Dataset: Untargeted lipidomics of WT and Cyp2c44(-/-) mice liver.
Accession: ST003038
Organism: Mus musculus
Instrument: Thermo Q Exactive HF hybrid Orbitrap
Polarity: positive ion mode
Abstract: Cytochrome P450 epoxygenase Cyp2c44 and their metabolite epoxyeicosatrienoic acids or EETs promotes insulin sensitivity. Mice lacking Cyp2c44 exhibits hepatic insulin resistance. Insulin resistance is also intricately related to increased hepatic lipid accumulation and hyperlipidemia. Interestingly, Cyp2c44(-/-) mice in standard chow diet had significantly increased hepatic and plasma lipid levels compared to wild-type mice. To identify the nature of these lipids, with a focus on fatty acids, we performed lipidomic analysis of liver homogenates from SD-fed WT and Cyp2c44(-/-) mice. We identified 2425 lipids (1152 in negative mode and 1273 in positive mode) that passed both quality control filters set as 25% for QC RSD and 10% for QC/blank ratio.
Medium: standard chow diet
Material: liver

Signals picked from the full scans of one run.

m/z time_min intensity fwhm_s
383.330 9.64 1.1e6 6
653.660 9.65 9.0e6 7
722.667 9.65 8.8e6 4
814.694 9.65 5.7e6 6
878.726 9.65 3.8e6 5
941.800 9.65 2.2e6 8
851.693 9.65 1.8e6 5
696.686 9.65 1.7e6 7
886.730 9.65 1.5e6 3
930.756 9.66 6.8e6 5
646.650 9.66 5.6e6 4
904.741 9.66 5.2e6 6
954.755 9.66 4.4e6 4
203.179 9.66 4.1e6 4
680.656 9.66 2.0e6 3
829.715 9.66 1.6e6 8
934.750 9.66 1.4e6 3
1521.047 9.66 1.2e6 4
610.614 9.68 5.3e6 4
910.750 9.68 2.8e6 5
654.640 9.68 2.7e6 4
1276.353 9.68 2.7e6 3
942.807 9.68 2.4e6 8
936.766 9.68 2.4e6 9
670.636 9.68 1.6e6 4
1046.814 9.68 1.4e6 5
884.737 9.68 1.3e6 7
445.367 9.68 1.3e6 22
738.661 9.69 7.2e6 5
429.372 9.69 5.3e6 22
864.768 9.69 5.2e6 6
708.650 9.69 3.9e6 5
734.665 9.69 3.7e6 5
229.684 9.69 3.2e6 6
834.721 9.69 3.2e6 5
808.702 9.69 2.8e6 4
229.692 9.69 2.3e6 6
902.931 9.69 2.3e6 4
229.935 9.69 2.0e6 6
229.943 9.69 1.6e6 6
1457.021 9.69 1.3e6 4
919.274 9.69 1.3e6 6
888.913 9.69 1.2e6 6
223.181 9.69 1.2e6 5
666.672 9.71 5.9e6 8
236.188 9.71 3.9e6 5
860.737 9.71 3.7e6 6
854.726 9.71 3.5e6 12
236.196 9.71 2.7e6 5
236.439 9.71 2.6e6 5
300.987 9.71 2.6e6 5
236.447 9.71 1.9e6 5
636.665 9.71 1.8e6 4
960.973 9.71 1.2e6 6
886.752 9.72 6.4e6 6
956.769 9.72 5.9e6 8
982.784 9.72 4.3e6 7
213.163 9.72 3.1e6 5
553.496 9.72 3.0e6 5
201.163 9.72 2.6e6 5
227.179 9.72 1.3e6 4
242.188 9.72 1.2e6 7
300.997 9.72 1.0e6 5
685.614 9.72 1.0e6 5
1445.019 9.74 7.6e6 5
1498.053 9.74 6.8e6 5
912.767 9.74 4.0e6 6
1351.368 9.74 2.6e6 4
660.665 9.74 1.9e6 4
810.700 9.74 1.6e6 5
804.708 9.76 7.1e6 5
778.693 9.76 4.3e6 5
984.798 9.76 2.0e6 9
1419.001 9.76 1.6e6 5
752.675 9.76 1.5e6 4
285.221 9.77 7.7e6 6
958.784 9.77 6.9e6 5
267.211 9.77 5.0e6 14
832.886 9.77 4.1e6 4
936.763 9.77 3.6e6 4
919.813 9.77 3.6e6 4
214.089 9.77 1.6e6 23
242.692 9.77 1.5e6 4
300.993 9.77 1.5e6 9
318.191 9.77 1.2e6 15
838.729 9.77 1.2e6 4
760.682 9.77 1.1e6 8
525.456 9.77 1.1e6 12
242.700 9.77 1.0e6 4
892.797 9.79 1.0e7 5
680.693 9.79 6.7e6 4
203.179 9.79 4.8e6 5
803.692 9.79 3.1e6 7
965.800 9.79 1.4e6 5
378.212 9.79 1.4e6 10
930.962 9.79 1.4e6 4
303.232 9.80 5.9e6 14
223.685 9.80 3.5e6 7
223.935 9.80 2.3e6 7
223.692 9.80 2.3e6 8
944.973 9.80 2.1e6 4
211.181 9.80 1.9e6 5
776.751 9.80 1.7e6 4
223.942 9.80 1.6e6 8
211.187 9.80 1.3e6 5
569.493 9.80 1.1e6 14
766.694 9.82 5.2e6 5
236.692 9.82 2.8e6 6
862.755 9.82 2.1e6 6
236.943 9.82 2.0e6 6
236.700 9.82 2.0e6 6
870.836 9.82 1.9e6 4
217.936 9.82 1.7e6 7
920.597 9.82 1.7e6 5
1448.032 9.82 1.6e6 6
870.885 9.82 1.1e6 5
752.633 9.83 2.8e6 4
913.840 9.83 1.5e6 6
236.950 9.83 1.4e6 6
927.783 9.83 1.4e6 6
947.698 9.83 1.4e6 5
230.188 9.85 8.5e6 5
230.196 9.85 6.3e6 5
230.439 9.85 5.5e6 5
230.446 9.85 3.9e6 5
927.725 9.85 3.3e6 3
913.898 9.85 3.1e6 5
217.685 9.85 3.1e6 7
217.692 9.85 2.2e6 7
921.945 9.85 1.9e6 4
889.773 9.85 1.7e6 7
217.942 9.85 1.4e6 8
1049.896 9.85 1.2e6 4
736.681 9.85 1.1e6 6
1421.012 9.85 1.1e6 12
638.644 9.87 1.9e6 4
304.235 9.87 1.1e6 12
230.692 9.88 5.8e6 5
230.699 9.88 3.7e6 5
1025.836 9.88 3.1e6 5
960.800 9.90 6.3e6 5
224.188 9.90 4.4e6 9
230.943 9.90 3.9e6 4
958.858 9.90 3.6e6 3
224.195 9.90 3.0e6 9
779.694 9.90 2.9e6 9
224.439 9.90 2.7e6 8
230.950 9.90 2.5e6 4
780.703 9.90 2.4e6 5
874.935 9.90 2.2e6 4
923.299 9.90 2.1e6 7
224.446 9.90 1.8e6 9
237.196 9.90 1.7e6 7
237.447 9.90 1.1e6 7
224.692 9.93 4.1e6 8
932.845 9.93 3.4e6 4
224.699 9.93 2.9e6 8
211.685 9.93 2.6e6 6
224.943 9.93 2.6e6 8
211.691 9.93 1.9e6 6
224.950 9.93 1.8e6 7
211.936 9.93 1.4e6 5
847.854 9.93 1.4e6 4
211.942 9.93 1.2e6 4
898.268 9.93 1.1e6 7
218.189 9.95 7.3e6 7
218.195 9.95 5.6e6 7
218.446 9.95 3.3e6 7
823.749 9.95 2.5e6 5
1077.931 9.95 1.9e6 5
218.439 9.97 4.5e6 7
1051.914 9.97 4.1e6 5
855.748 9.97 1.7e6 5
877.784 9.97 1.1e6 5
915.883 9.97 1.1e6 10
911.790 9.98 9.3e6 9
872.612 9.98 2.6e6 6
768.709 9.98 1.7e6 4
1025.897 10.00 4.0e6 5
207.174 10.00 1.6e6 4
808.740 10.02 1.0e7 4
962.816 10.02 6.2e6 5
231.196 10.02 5.0e6 5
884.844 10.02 4.6e6 4
1002.847 10.02 4.6e6 4
858.829 10.02 3.8e6 4
231.203 10.02 3.3e6 4
231.447 10.02 3.2e6 4
979.842 10.02 2.1e6 4
237.700 10.02 1.3e6 5
225.203 10.03 3.5e6 7
960.874 10.03 3.2e6 4
225.454 10.03 2.3e6 7
225.196 10.05 5.1e6 6
225.447 10.05 3.1e6 5
601.518 10.05 2.6e6 7
1079.942 10.07 3.4e6 5
218.693 10.08 1.0e7 7
218.699 10.08 6.8e6 7
218.943 10.08 6.4e6 7
218.950 10.08 4.2e6 7
829.799 10.08 4.1e6 6
857.759 10.08 1.6e6 5
774.732 10.08 1.3e6 4
1053.931 10.10 6.5e6 5
575.503 10.10 4.2e6 7
212.189 10.10 3.4e6 6
212.195 10.10 2.4e6 5
212.439 10.10 2.0e6 6
212.446 10.10 1.4e6 5
912.876 10.11 4.8e6 4
369.351 10.11 3.7e6 4
860.846 10.13 1.0e7 4
940.830 10.13 6.3e6 4
1004.866 10.13 5.5e6 5
810.755 10.13 4.9e6 4
964.830 10.13 3.3e6 4
966.849 10.13 2.4e6 4
524.454 10.13 2.2e6 5
1067.944 10.13 2.0e6 4
231.700 10.13 1.9e6 4
231.707 10.13 1.3e6 4
231.951 10.13 1.2e6 4
778.762 10.15 1.4e6 5
232.203 10.15 1.1e6 4
603.534 10.16 5.0e6 6
225.700 10.16 4.8e6 5
225.707 10.16 3.2e6 6
225.951 10.16 3.1e6 5
870.368 10.16 2.3e6 6
225.958 10.16 2.1e6 5
883.314 10.16 1.8e6 5
871.360 10.16 1.3e6 5
219.196 10.18 9.4e6 7
219.203 10.18 6.7e6 7
219.447 10.18 5.7e6 8
219.454 10.18 4.0e6 7
1549.381 10.18 1.2e6 4
577.518 10.20 8.0e6 6
1081.965 10.20 2.4e6 5
874.857 10.20 1.8e6 5
776.753 10.20 1.6e6 5
802.767 10.20 1.4e6 4
777.756 10.20 1.4e6 4
212.693 10.22 3.4e6 5
883.263 10.22 3.0e6 6
212.699 10.22 2.6e6 5
551.502 10.22 2.4e6 5
750.737 10.22 2.3e6 4
212.943 10.22 2.1e6 5
212.950 10.22 1.5e6 5
942.848 10.23 8.1e6 4
914.890 10.23 5.0e6 4
1525.382 10.23 3.7e6 4
690.620 10.23 3.0e6 4
884.805 10.23 1.8e6 5
1499.367 10.25 4.6e6 3
936.841 10.25 4.0e6 3
429.372 10.25 3.6e6 19
222.700 10.25 1.3e6 3
858.795 10.25 1.3e6 4
870.865 10.25 1.2e6 3
1515.393 10.25 1.1e6 7
1541.407 10.25 1.1e6 7
640.604 10.26 9.7e6 4
860.808 10.26 8.8e6 4
1263.169 10.26 8.1e6 4
692.635 10.26 7.8e6 4
834.793 10.26 7.5e6 4
808.776 10.26 4.0e6 4
910.825 10.26 3.9e6 4
1006.878 10.26 3.9e6 8
886.823 10.26 3.7e6 9
386.378 10.26 3.4e6 4
1341.216 10.26 2.1e6 4
1032.892 10.26 2.0e6 6
968.866 10.26 1.6e6 7
551.481 10.26 1.2e6 4
856.794 10.26 1.1e6 4
1527.398 10.27 6.2e6 4
232.708 10.27 2.9e6 5
232.715 10.27 2.0e6 5
232.959 10.27 1.9e6 4
631.566 10.27 1.4e6 5
232.966 10.27 1.2e6 4
226.204 10.29 5.7e6 5
226.211 10.29 3.8e6 5
226.455 10.29 3.5e6 5
938.854 10.29 2.7e6 10
226.462 10.29 2.5e6 5
605.549 10.29 2.4e6 5
1502.386 10.29 1.9e6 6
780.778 10.29 1.4e6 5
904.342 10.29 1.1e6 5
541.461 10.31 1.0e7 7
523.450 10.31 5.9e6 11
912.839 10.31 4.2e6 8
804.783 10.31 3.8e6 6
219.700 10.31 3.7e6 4
219.707 10.31 2.6e6 4
219.951 10.31 2.3e6 4
879.923 10.31 1.9e6 4
579.534 10.31 1.7e6 5
219.958 10.31 1.6e6 4
1008.895 10.33 4.3e6 7
778.766 10.33 3.4e6 4
970.880 10.33 3.0e6 6
203.220 10.33 1.8e6 125
830.800 10.33 1.7e6 5
982.879 10.34 9.8e6 10
964.869 10.34 3.2e6 5
916.908 10.34 3.0e6 4
1082.947 10.34 1.9e6 6
888.840 10.36 9.3e6 5
866.819 10.36 7.7e6 4
914.856 10.36 3.1e6 8
939.858 10.36 1.6e6 9
940.869 10.37 2.7e6 7
563.540 10.37 1.8e6 4
1034.912 10.37 1.7e6 8
818.798 10.37 1.5e6 4
233.219 10.37 1.2e6 4
813.687 10.37 1.1e6 118
675.679 10.38 9.0e6 4
810.792 10.38 5.7e6 4
1583.460 10.38 2.3e6 4
694.651 10.38 1.8e6 5
233.212 10.38 1.7e6 7
1325.268 10.38 1.7e6 3
537.523 10.38 1.1e6 3
233.463 10.38 1.1e6 3
386.378 10.40 9.7e6 4
1019.953 10.40 5.5e6 4
1557.445 10.40 3.8e6 4
1302.199 10.40 3.4e6 3
243.211 10.40 3.1e6 4
257.226 10.40 1.6e6 4
203.179 10.40 1.6e6 4
287.273 10.40 1.4e6 4
259.242 10.40 1.2e6 4
215.179 10.40 1.1e6 4
651.608 10.40 1.0e6 3
1300.260 10.41 4.0e6 4
1276.190 10.41 3.4e6 5
226.708 10.41 1.5e6 4
1531.430 10.41 1.4e6 4
642.619 10.43 9.1e6 4
972.896 10.43 4.2e6 5
680.482 10.43 2.6e6 108
663.455 10.43 2.0e6 105
850.826 10.43 1.1e6 5
383.367 10.45 6.5e6 5
1307.232 10.45 5.2e6 4
858.829 10.45 2.7e6 5
419.315 10.45 2.7e6 106
1127.061 10.45 2.6e6 5
942.886 10.45 2.1e6 8
1333.246 10.45 1.9e6 4
682.651 10.45 1.7e6 4
992.903 10.45 1.2e6 6
391.284 10.45 1.2e6 108
832.814 10.46 8.9e6 5
916.872 10.46 7.2e6 5
806.798 10.46 5.1e6 5
1012.927 10.46 3.6e6 5
1281.218 10.46 3.0e6 4
894.850 10.48 2.9e6 5
838.825 10.49 9.7e6 5
846.829 10.49 5.1e6 5
820.814 10.49 4.1e6 6
565.556 10.49 1.3e6 4
1000.927 10.51 1.6e6 6
433.331 10.51 1.2e6 123
909.870 10.53 6.2e6 5
974.912 10.53 4.9e6 5
886.862 10.53 3.0e6 4
878.857 10.53 1.4e6 4
696.667 10.53 1.2e6 4
948.896 10.54 4.5e6 5
944.902 10.54 3.3e6 5
1349.279 10.54 1.5e6 4
447.347 10.55 9.8e6 126
1323.263 10.55 5.2e6 5
670.651 10.55 1.7e6 5
380.228 10.55 1.5e6 106
461.362 10.55 1.3e6 124
1014.943 10.57 4.0e6 6
1090.953 10.57 1.6e6 5
892.872 10.59 1.0e7 5
874.860 10.59 6.9e6 6
1064.938 10.59 2.9e6 5
808.814 10.59 2.5e6 6
866.856 10.61 5.8e6 4
920.773 10.62 4.5e6 37
822.829 10.62 3.7e6 5
612.557 10.62 2.8e6 109
914.892 10.62 1.7e6 5
946.787 10.62 1.6e6 38
894.757 10.62 1.2e6 40
1002.943 10.62 1.2e6 8
